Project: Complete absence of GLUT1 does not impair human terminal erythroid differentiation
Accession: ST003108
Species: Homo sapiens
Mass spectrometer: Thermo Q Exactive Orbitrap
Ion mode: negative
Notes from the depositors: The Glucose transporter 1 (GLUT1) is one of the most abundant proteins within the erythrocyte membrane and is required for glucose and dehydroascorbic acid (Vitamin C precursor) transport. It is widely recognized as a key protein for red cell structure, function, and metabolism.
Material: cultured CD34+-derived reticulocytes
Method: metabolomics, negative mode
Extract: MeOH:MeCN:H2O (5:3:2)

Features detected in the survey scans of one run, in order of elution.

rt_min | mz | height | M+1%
1.77 | 163.075 | 3.6e4 | -
1.77 | 197.118 | 2.1e4 | -
1.77 | 223.134 | 1.5e4 | -
1.77 | 375.040 | 1.2e4 | -
1.77 | 333.174 | 1.1e4 | -
1.77 | 118.931 | 5.9e3 | -
1.77 | 321.132 | 4.6e3 | -
1.78 | 300.043 | 5.0e4 | 11
1.78 | 209.154 | 4.0e4 | -
1.78 | 141.091 | 3.8e4 | -
1.78 | 311.186 | 3.3e4 | -
1.78 | 251.129 | 3.0e4 | -
1.78 | 261.059 | 2.8e4 | -
1.78 | 307.053 | 2.6e4 | 24
1.78 | 249.153 | 2.5e4 | -
1.78 | 162.967 | 1.7e4 | -
1.78 | 93.000 | 1.6e4 | -
1.78 | 163.079 | 1.6e4 | -
1.78 | 175.079 | 1.3e4 | -
1.78 | 375.053 | 1.2e4 | -
1.78 | 122.023 | 9.4e3 | -
1.78 | 389.068 | 9.4e3 | -
1.78 | 178.942 | 9.1e3 | -
1.78 | 275.169 | 9.0e3 | -
1.78 | 163.951 | 8.9e3 | -
1.78 | 323.030 | 7.5e3 | -
1.78 | 222.070 | 7.5e3 | -
1.78 | 281.139 | 7.2e3 | -
1.78 | 363.061 | 7.0e3 | -
1.78 | 82.039 | 5.5e3 | -
1.78 | 72.992 | 4.8e3 | -
1.78 | 462.117 | 4.7e3 | -
1.78 | 124.039 | 4.6e3 | -
1.78 | 164.956 | 4.3e3 | -
1.78 | 96.975 | 3.8e3 | -
1.79 | 286.083 | 6.2e4 | 24
1.79 | 318.980 | 5.7e4 | -
1.79 | 367.032 | 4.2e4 | 16
1.79 | 116.971 | 3.6e4 | -
1.79 | 301.041 | 3.5e4 | -
1.79 | 353.032 | 3.4e4 | -
1.79 | 172.957 | 2.9e4 | -
1.79 | 115.039 | 2.7e4 | -
1.79 | 377.022 | 2.2e4 | 18
1.79 | 180.972 | 1.9e4 | -
1.79 | 381.047 | 1.7e4 | -
1.79 | 341.002 | 1.7e4 | -
1.79 | 131.070 | 1.6e4 | -
1.79 | 355.029 | 1.4e4 | -
1.79 | 249.113 | 1.4e4 | -
1.79 | 357.003 | 1.1e4 | -
1.79 | 359.011 | 1.1e4 | -
1.79 | 329.047 | 1.1e4 | -
1.79 | 146.982 | 1.0e4 | -
1.79 | 95.024 | 9.9e3 | -
1.79 | 321.026 | 9.8e3 | -
1.79 | 503.108 | 9.0e3 | -
1.79 | 248.960 | 8.6e3 | -
1.79 | 342.000 | 8.2e3 | -
1.79 | 342.998 | 8.1e3 | -
1.79 | 324.055 | 7.1e3 | -
1.79 | 207.942 | 6.9e3 | -
1.79 | 308.066 | 6.9e3 | -
1.79 | 219.102 | 6.5e3 | -
1.79 | 101.979 | 6.3e3 | -
1.79 | 142.050 | 6.0e3 | -
1.79 | 176.883 | 5.2e3 | -
1.79 | 204.970 | 5.0e3 | -
1.79 | 639.128 | 4.6e3 | -
1.79 | 130.086 | 4.6e3 | -
1.79 | 389.056 | 4.5e3 | -
1.79 | 95.979 | 4.3e3 | -
1.79 | 222.955 | 4.2e3 | -
1.80 | 321.081 | 4.1e4 | 12
1.80 | 87.007 | 3.3e4 | -
1.80 | 177.091 | 3.2e4 | -
1.80 | 447.134 | 3.0e4 | -
1.80 | 162.019 | 2.0e4 | -
1.80 | 595.121 | 1.1e4 | -
1.80 | 389.014 | 9.2e3 | -
1.80 | 321.068 | 9.1e3 | -
1.80 | 176.983 | 6.9e3 | -
1.80 | 487.148 | 6.7e3 | -
1.80 | 435.019 | 6.7e3 | -
1.80 | 343.062 | 6.3e3 | -
1.80 | 408.990 | 5.3e3 | -
1.80 | 411.050 | 4.7e3 | -
1.80 | 297.023 | 3.7e3 | -
1.81 | 161.099 | 6.7e4 | -
1.81 | 146.023 | 4.1e4 | -
1.81 | 76.969 | 3.6e4 | -
1.81 | 593.122 | 3.1e4 | -
1.81 | 297.036 | 2.6e4 | -
1.81 | 376.226 | 2.2e4 | 24
1.81 | 157.011 | 2.1e4 | -
1.81 | 197.078 | 2.0e4 | -
1.81 | 197.100 | 1.9e4 | -
1.81 | 743.140 | 1.4e4 | -
1.81 | 152.967 | 1.1e4 | -
1.81 | 223.063 | 9.3e3 | -
1.81 | 134.957 | 8.4e3 | -
1.81 | 118.028 | 8.2e3 | -
1.81 | 145.031 | 6.9e3 | -
1.81 | 152.938 | 6.8e3 | -
1.81 | 190.014 | 6.5e3 | -
1.81 | 289.184 | 6.0e3 | -
1.81 | 164.034 | 5.3e3 | -
1.81 | 87.018 | 4.9e3 | -
1.81 | 96.921 | 4.6e3 | -
1.81 | 243.071 | 4.0e3 | -
1.82 | 368.976 | 6.5e4 | -
1.82 | 215.110 | 6.5e4 | -
1.82 | 281.176 | 5.6e4 | 22
1.82 | 194.905 | 5.4e4 | -
1.82 | 135.044 | 4.4e4 | -
1.82 | 339.003 | 4.4e4 | 25
1.82 | 92.926 | 4.1e4 | -
1.82 | 143.070 | 3.3e4 | -
1.82 | 261.116 | 3.2e4 | -
1.82 | 94.924 | 3.2e4 | -
1.82 | 310.164 | 3.0e4 | -
1.82 | 183.044 | 2.8e4 | -
1.82 | 267.073 | 2.7e4 | -
1.82 | 253.093 | 2.4e4 | -
1.82 | 276.054 | 2.2e4 | -
1.82 | 264.158 | 2.0e4 | -
1.82 | 194.988 | 1.9e4 | -
1.82 | 291.160 | 1.8e4 | -
1.82 | 121.943 | 1.6e4 | -
1.82 | 297.065 | 1.5e4 | -
1.82 | 142.974 | 1.5e4 | -
1.82 | 302.073 | 1.3e4 | -
1.82 | 195.044 | 1.3e4 | -
1.82 | 744.140 | 1.1e4 | 70
1.82 | 380.050 | 9.5e3 | -
1.82 | 329.109 | 9.5e3 | -
1.82 | 118.931 | 9.3e3 | -
1.82 | 195.905 | 8.5e3 | -
1.82 | 163.039 | 7.8e3 | -
1.82 | 72.007 | 7.4e3 | -
1.82 | 131.034 | 6.7e3 | -
1.82 | 507.121 | 6.2e3 | -
1.82 | 156.990 | 6.1e3 | -
1.82 | 521.083 | 6.1e3 | -
1.82 | 144.110 | 5.4e3 | -
1.82 | 397.034 | 5.3e3 | -
1.82 | 382.047 | 4.9e3 | -
1.82 | 387.221 | 4.3e3 | -
1.82 | 119.946 | 4.1e4 | -
1.82 | 435.202 | 3.9e4 | -
1.82 | 185.060 | 2.6e4 | -
1.82 | 267.160 | 2.2e4 | -
1.82 | 171.138 | 2.1e4 | -
1.82 | 301.006 | 2.0e4 | -
1.82 | 226.181 | 1.7e4 | -
1.82 | 174.886 | 1.4e4 | -
1.82 | 222.065 | 1.3e4 | -
1.82 | 117.054 | 1.2e4 | -
1.82 | 118.968 | 1.1e4 | -
1.82 | 154.946 | 1.0e4 | -
1.82 | 314.078 | 1.0e4 | -
1.82 | 278.051 | 7.8e3 | -
1.82 | 171.026 | 7.6e3 | -
1.82 | 279.048 | 7.4e3 | -
1.82 | 209.004 | 7.2e3 | -
1.82 | 100.002 | 6.9e3 | -
1.82 | 99.044 | 5.3e3 | -
1.82 | 596.121 | 5.3e3 | -
1.82 | 256.846 | 4.8e3 | -
1.82 | 170.943 | 4.4e3 | -
1.83 | 150.008 | 2.9e4 | -
1.83 | 329.233 | 2.6e4 | -
1.83 | 74.989 | 2.0e4 | -
1.83 | 199.169 | 2.0e4 | -
1.83 | 182.988 | 1.9e4 | -
1.83 | 213.055 | 1.9e4 | -
1.83 | 233.028 | 1.7e4 | -
1.83 | 128.034 | 1.4e4 | -
1.83 | 216.013 | 7.6e3 | -
1.83 | 134.023 | 7.3e3 | -
1.83 | 162.055 | 7.1e3 | -
1.84 | 171.019 | 3.0e4 | -
1.84 | 101.023 | 2.5e4 | -
1.84 | 104.952 | 2.3e4 | -
1.84 | 461.116 | 1.2e4 | -
1.84 | 103.039 | 9.6e3 | -
1.84 | 88.002 | 7.4e3 | -
1.84 | 116.034 | 5.9e3 | -
1.84 | 74.023 | 3.9e3 | -
1.85 | 225.007 | 5.2e4 | -
1.85 | 299.026 | 4.8e4 | -
1.85 | 129.974 | 3.3e4 | -
1.85 | 242.038 | 2.9e4 | -
1.85 | 243.035 | 2.3e4 | -
1.85 | 227.201 | 2.3e4 | -
1.85 | 205.107 | 1.9e4 | -
1.85 | 349.204 | 1.9e4 | -
1.85 | 174.001 | 9.6e3 | -
1.85 | 215.032 | 9.6e3 | -
1.85 | 88.039 | 9.1e3 | -
1.85 | 169.065 | 8.7e3 | -
1.85 | 128.003 | 8.3e3 | -
1.85 | 380.257 | 7.4e3 | -
1.85 | 114.018 | 6.3e3 | -
1.85 | 351.072 | 5.2e3 | -
1.86 | 530.302 | 3.9e4 | 25
1.86 | 251.128 | 2.7e4 | -
1.86 | 283.104 | 2.7e4 | -
1.86 | 608.318 | 2.4e4 | -
1.86 | 480.309 | 2.3e4 | 36
1.86 | 557.320 | 1.9e4 | -
1.86 | 263.128 | 1.7e4 | -
1.86 | 622.334 | 1.6e4 | -
1.86 | 359.066 | 1.1e4 | -
1.86 | 281.249 | 9.6e3 | -
1.86 | 262.976 | 8.0e3 | -
1.86 | 612.261 | 7.9e3 | -
1.86 | 213.185 | 7.3e3 | -
1.86 | 375.257 | 6.0e3 | -
1.86 | 139.075 | 4.8e3 | -
1.87 | 136.039 | 5.7e4 | -
1.87 | 345.050 | 5.1e4 | 15
1.87 | 271.109 | 4.4e4 | -
1.87 | 253.144 | 4.4e4 | -
1.87 | 155.070 | 3.8e4 | -
1.87 | 295.086 | 1.4e4 | -
1.87 | 201.905 | 1.3e4 | -
1.87 | 309.153 | 1.3e4 | -
1.87 | 184.915 | 1.2e4 | -
1.87 | 556.326 | 1.1e4 | -
1.87 | 232.924 | 8.5e3 | -
1.87 | 582.378 | 3.7e3 | -
1.88 | 333.135 | 5.1e4 | -
1.88 | 239.067 | 4.6e4 | -
1.88 | 311.150 | 3.0e4 | -
1.88 | 365.140 | 2.5e4 | -
1.88 | 249.113 | 1.8e4 | -
1.88 | 123.901 | 1.3e4 | -
1.88 | 335.021 | 1.3e4 | -
1.88 | 406.272 | 1.2e4 | -
1.88 | 233.154 | 1.2e4 | -
1.88 | 320.188 | 9.2e3 | -
1.88 | 371.226 | 7.9e3 | -
1.88 | 350.125 | 3.3e4 | -
1.88 | 235.097 | 2.9e4 | -
1.88 | 307.155 | 2.8e4 | -
1.88 | 385.187 | 2.7e4 | -
1.88 | 219.102 | 2.2e4 | -
1.88 | 96.959 | 1.5e4 | -
1.88 | 179.055 | 1.1e4 | -
1.88 | 417.230 | 9.3e3 | -
1.88 | 173.081 | 8.6e3 | -
1.88 | 283.192 | 7.7e3 | -
1.88 | 241.217 | 7.1e3 | -
1.89 | 243.100 | 5.0e4 | -
1.89 | 305.080 | 4.5e4 | -
1.89 | 306.096 | 4.2e4 | -
1.89 | 85.028 | 3.1e4 | -
1.89 | 291.200 | 2.7e4 | -
1.89 | 315.099 | 2.5e4 | -
1.89 | 321.174 | 2.5e4 | -
1.89 | 261.025 | 2.4e4 | -
1.89 | 311.088 | 2.2e4 | -
1.89 | 275.169 | 1.8e4 | -
1.89 | 211.127 | 1.4e4 | -
1.89 | 134.864 | 1.1e4 | -
1.89 | 337.165 | 1.1e4 | -
1.89 | 267.123 | 9.2e3 | -
1.89 | 273.075 | 9.2e3 | -
1.89 | 304.036 | 7.7e3 | -
1.89 | 159.065 | 7.3e3 | -
1.89 | 251.113 | 6.5e3 | -
1.89 | 204.110 | 5.7e3 | -
1.90 | 351.120 | 3.9e4 | -
1.90 | 369.127 | 3.8e4 | -
1.90 | 299.186 | 3.7e4 | -
1.90 | 207.105 | 3.7e4 | -
1.90 | 150.001 | 3.0e4 | -
1.90 | 305.032 | 2.6e4 | -
1.90 | 449.130 | 2.5e4 | 32
1.90 | 329.288 | 2.2e4 | -
1.90 | 251.165 | 2.1e4 | -
1.90 | 383.044 | 1.8e4 | -
1.90 | 323.169 | 1.5e4 | -
1.90 | 383.010 | 1.4e4 | -
1.90 | 169.833 | 1.2e4 | -
1.90 | 359.262 | 1.1e4 | -
1.90 | 129.018 | 1.1e4 | -
1.90 | 167.836 | 8.5e3 | -
1.90 | 315.075 | 7.6e3 | -
1.90 | 329.197 | 7.2e3 | -
1.90 | 529.278 | 6.8e3 | -
1.90 | 238.097 | 6.5e3 | -
1.90 | 373.242 | 6.5e3 | -
1.90 | 371.084 | 6.3e3 | -
1.90 | 136.862 | 6.0e3 | -
1.91 | 566.346 | 5.8e4 | 35
1.91 | 409.096 | 5.0e4 | -
1.91 | 394.148 | 4.2e4 | -
1.91 | 201.149 | 4.1e4 | -
1.91 | 183.012 | 2.1e4 | -
1.91 | 295.155 | 2.1e4 | -
1.91 | 117.018 | 2.0e4 | -
1.91 | 210.157 | 2.0e4 | -
1.91 | 580.361 | 1.8e4 | -
1.91 | 556.318 | 1.1e4 | -
1.91 | 419.247 | 6.3e3 | -
1.91 | 389.237 | 6.1e3 | -
1.91 | 277.144 | 5.9e4 | -
1.91 | 255.160 | 1.9e4 | -
1.91 | 815.555 | 5.9e3 | -
1.91 | 173.044 | 5.3e3 | -
1.92 | 152.034 | 6.4e4 | -
1.92 | 243.160 | 5.7e4 | -
1.92 | 393.172 | 4.9e4 | -
1.92 | 429.180 | 1.1e4 | -
1.92 | 305.215 | 9.8e3 | -
1.93 | 235.133 | 5.0e4 | -
1.93 | 257.175 | 4.8e4 | -
1.93 | 161.912 | 3.2e4 | -
1.93 | 323.190 | 3.1e4 | -
1.93 | 421.226 | 2.8e4 | -
1.93 | 216.853 | 2.4e4 | -
1.93 | 407.187 | 1.7e4 | -
1.94 | 287.129 | 6.6e4 | -
1.94 | 485.279 | 5.3e4 | -
1.94 | 253.144 | 3.1e4 | -
1.94 | 367.216 | 2.8e4 | -
1.94 | 99.924 | 2.0e4 | -
1.94 | 576.367 | 1.7e4 | -
1.94 | 482.254 | 1.3e4 | -
1.94 | 719.535 | 1.1e4 | -
1.94 | 253.217 | 1.0e4 | -
1.94 | 377.137 | 6.2e4 | 25
1.94 | 633.383 | 4.5e4 | -
1.94 | 625.314 | 4.5e4 | -
1.94 | 71.012 | 3.9e4 | -
1.94 | 474.234 | 3.7e4 | -
1.94 | 411.239 | 3.7e4 | -
1.94 | 447.215 | 3.5e4 | -
1.94 | 367.108 | 3.3e4 | -
1.94 | 433.093 | 3.2e4 | -
1.94 | 341.160 | 2.8e4 | -
1.94 | 343.213 | 2.1e4 | -
1.94 | 457.244 | 2.0e4 | -
1.94 | 429.150 | 1.8e4 | -
1.94 | 100.932 | 1.6e4 | -
1.94 | 395.239 | 1.1e4 | -
1.94 | 73.028 | 1.1e4 | -
1.94 | 380.257 | 9.1e3 | -
1.94 | 765.559 | 8.7e3 | -
1.95 | 192.115 | 5.7e4 | -
1.95 | 701.448 | 5.6e4 | 40
1.95 | 205.122 | 5.4e4 | -
1.95 | 307.195 | 5.0e4 | -
1.95 | 677.358 | 4.1e4 | 51
1.95 | 625.337 | 2.7e4 | -
1.95 | 394.127 | 2.6e4 | -
1.95 | 364.034 | 2.3e4 | -
1.95 | 373.045 | 1.9e4 | -
1.95 | 270.207 | 1.6e4 | -
1.95 | 425.033 | 1.5e4 | -
1.95 | 238.912 | 1.2e4 | -
1.95 | 113.023 | 8.4e3 | -
1.95 | 150.888 | 8.0e3 | -
1.96 | 524.299 | 5.9e4 | 34
1.96 | 372.166 | 5.9e4 | -
1.96 | 99.007 | 4.5e4 | -
1.96 | 387.286 | 3.9e4 | -
1.96 | 355.153 | 2.7e4 | -
1.96 | 401.302 | 1.3e4 | -
1.96 | 345.147 | 6.1e4 | 24
1.96 | 417.210 | 3.1e4 | -
1.96 | 353.215 | 2.0e4 | -
1.96 | 151.075 | 1.7e4 | -
1.96 | 363.185 | 1.7e4 | -
1.96 | 792.530 | 8.5e3 | -
1.97 | 321.210 | 5.4e4 | -
1.97 | 425.258 | 5.3e4 | -
1.97 | 350.234 | 4.8e4 | -
1.97 | 315.058 | 3.6e4 | -
1.97 | 351.034 | 2.5e4 | -
1.97 | 353.032 | 2.0e4 | -
1.97 | 687.546 | 9.0e3 | -
1.98 | 160.934 | 4.8e4 | -
1.98 | 305.067 | 4.2e4 | -
1.98 | 295.155 | 3.8e4 | -
1.98 | 229.180 | 3.5e4 | -
1.98 | 252.100 | 3.1e4 | -
1.98 | 622.336 | 2.3e4 | -
1.98 | 249.149 | 2.2e4 | -
1.98 | 469.283 | 2.2e4 | -
1.98 | 267.114 | 1.8e4 | -
1.98 | 281.249 | 8.4e3 | -
1.98 | 180.032 | 7.3e3 | -
1.98 | 95.023 | 6.8e3 | -
1.98 | 192.066 | 5.5e4 | -
1.98 | 666.060 | 3.1e4 | -
1.99 | 489.277 | 2.9e4 | -
1.99 | 277.144 | 2.9e4 | -
